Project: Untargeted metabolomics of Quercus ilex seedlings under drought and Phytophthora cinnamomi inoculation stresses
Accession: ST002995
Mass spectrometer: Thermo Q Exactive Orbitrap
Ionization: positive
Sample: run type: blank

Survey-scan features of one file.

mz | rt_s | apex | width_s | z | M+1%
201.0234 | 162 | 2.1e5 | 46 | - | -
130.9648 | 163 | 5.8e5 | 4 | - | -
125.9860 | 163 | 8.7e5 | 4 | - | -
127.0751 | 164 | 2.0e5 | 6 | - | -
178.1223 | 167 | 7.3e5 | 10 | 1 | 11
130.9648 | 167 | 5.7e5 | 2 | - | -
149.0231 | 168 | 2.9e5 | 7 | - | -
210.1122 | 169 | 2.4e5 | 18 | - | -
125.9860 | 171 | 8.7e5 | 1 | - | -
125.9860 | 172 | 8.2e5 | 2 | - | -
122.9736 | 172 | 1.0e6 | 97 | - | -
125.9860 | 174 | 9.0e5 | 4 | - | -
130.9649 | 176 | 6.4e5 | 18 | - | -
267.1700 | 177 | 4.1e5 | 14 | - | -
208.1330 | 179 | 2.6e5 | 10 | - | -
111.0230 | 181 | 1.0e6 | 1 | - | -
196.1541 | 181 | 2.3e5 | 16 | - | -
192.1380 | 181 | 8.1e5 | 7 | - | -
149.0231 | 181 | 3.1e5 | 12 | - | -
111.0231 | 183 | 9.7e5 | 46 | - | -
149.0231 | 184 | 3.0e5 | 2 | - | -
130.9648 | 186 | 5.6e5 | 1 | - | -
113.0343 | 186 | 2.4e5 | 284 | - | -
158.9635 | 186 | 2.0e5 | 2 | - | -
149.0230 | 186 | 2.9e5 | 2 | - | -
130.9649 | 187 | 6.0e5 | 3 | - | -
163.9833 | 188 | 2.1e5 | 13 | - | -
259.9642 | 191 | 3.4e5 | 113 | - | -
152.9690 | 191 | 3.4e5 | 194 | - | -
171.0653 | 192 | 1.9e5 | 22 | - | -
163.9836 | 194 | 1.9e5 | 5 | - | -
157.0832 | 195 | 4.6e5 | 9 | - | -
149.0230 | 195 | 3.1e5 | 3 | - | -
203.0160 | 196 | 2.0e5 | 123 | - | -
125.9860 | 196 | 9.6e5 | 29 | - | -
127.0751 | 196 | 2.0e5 | 6 | - | -
116.9838 | 199 | 4.5e5 | 34 | - | -
117.9709 | 199 | 3.8e5 | 201 | - | -
149.0231 | 200 | 3.4e5 | 5 | - | -
238.9791 | 201 | 4.4e5 | 159 | - | -
267.1700 | 202 | 8.2e5 | 4 | 1 | 17
213.9587 | 203 | 3.1e5 | 132 | - | -
163.9833 | 203 | 2.0e5 | 9 | - | -
149.0231 | 203 | 3.7e5 | 4 | - | -
231.0835 | 205 | 2.3e5 | 11 | - | -
127.0750 | 205 | 1.9e5 | 6 | - | -
217.1043 | 205 | 1.3e6 | 6 | 1 | 9
195.1226 | 205 | 7.6e5 | 10 | - | -
240.1802 | 205 | 4.6e5 | 7 | - | -
579.1491 | 207 | 4.1e5 | 3 | 1 | 32
127.0748 | 210 | 1.9e5 | 3 | - | -
145.9897 | 211 | 6.9e5 | 315 | - | -
127.0750 | 211 | 2.1e5 | 5 | - | -
157.0832 | 212 | 5.6e5 | 5 | - | -
190.9891 | 212 | 2.1e5 | 33 | - | -
107.9714 | 212 | 2.0e5 | 177 | - | -
149.0231 | 213 | 3.2e5 | 9 | - | -
149.0231 | 215 | 2.9e5 | 3 | - | -
163.9836 | 216 | 2.0e5 | 8 | - | -
98.9873 | 216 | 2.0e5 | 12 | - | -
120.0196 | 217 | 2.0e5 | 173 | - | -
127.0751 | 217 | 2.0e5 | 8 | - | -
169.0494 | 218 | 3.0e5 | 2 | - | -
284.2064 | 219 | 7.6e5 | 5 | 1 | 13
261.9532 | 219 | 6.9e5 | 164 | - | -
261.1305 | 219 | 1.3e6 | 6 | 1 | 12
239.1485 | 219 | 9.5e5 | 6 | 1 | 14
256.1751 | 219 | 3.0e5 | 4 | - | -
114.0912 | 220 | 1.9e6 | 3 | - | -
136.0731 | 220 | 2.5e5 | 3 | - | -
332.8845 | 220 | 2.0e5 | 161 | - | -
169.0493 | 220 | 2.9e5 | 2 | - | -
153.0544 | 222 | 4.2e5 | 284 | - | -
334.1280 | 222 | 7.5e5 | 3 | 1 | 17
306.0968 | 222 | 5.2e5 | 3 | - | -
313.0678 | 222 | 4.3e5 | 3 | - | -
327.0261 | 222 | 2.5e5 | 3 | - | -
289.0703 | 223 | 1.0e6 | 3 | 1 | 14
127.0750 | 223 | 2.0e5 | 4 | - | -
169.0496 | 224 | 3.1e5 | 5 | - | -
181.0828 | 225 | 3.6e5 | 8 | - | -
171.0653 | 227 | 2.2e5 | 267 | - | -
127.0751 | 228 | 2.0e5 | 5 | - | -
169.0496 | 228 | 2.8e5 | 4 | - | -
256.1751 | 229 | 3.8e5 | 4 | - | -
261.1305 | 230 | 1.7e6 | 4 | 1 | 11
239.1485 | 230 | 1.2e6 | 7 | 1 | 12
284.2065 | 230 | 8.5e5 | 7 | 1 | 13
74.0680 | 231 | 1.9e5 | 132 | - | -
149.0231 | 232 | 3.7e5 | 14 | - | -
169.0495 | 233 | 2.8e5 | 9 | - | -
149.0230 | 235 | 3.5e5 | 2 | - | -
127.0750 | 235 | 2.1e5 | 8 | - | -
149.0230 | 237 | 3.4e5 | 3 | - | -
174.0285 | 238 | 4.9e5 | 262 | - | -
171.0331 | 238 | 6.9e5 | 217 | - | -
169.0495 | 240 | 2.8e5 | 3 | - | -
125.9860 | 243 | 1.3e6 | 38 | - | -
149.0229 | 245 | 3.5e5 | 1 | - | -
313.9246 | 245 | 2.7e5 | 192 | - | -
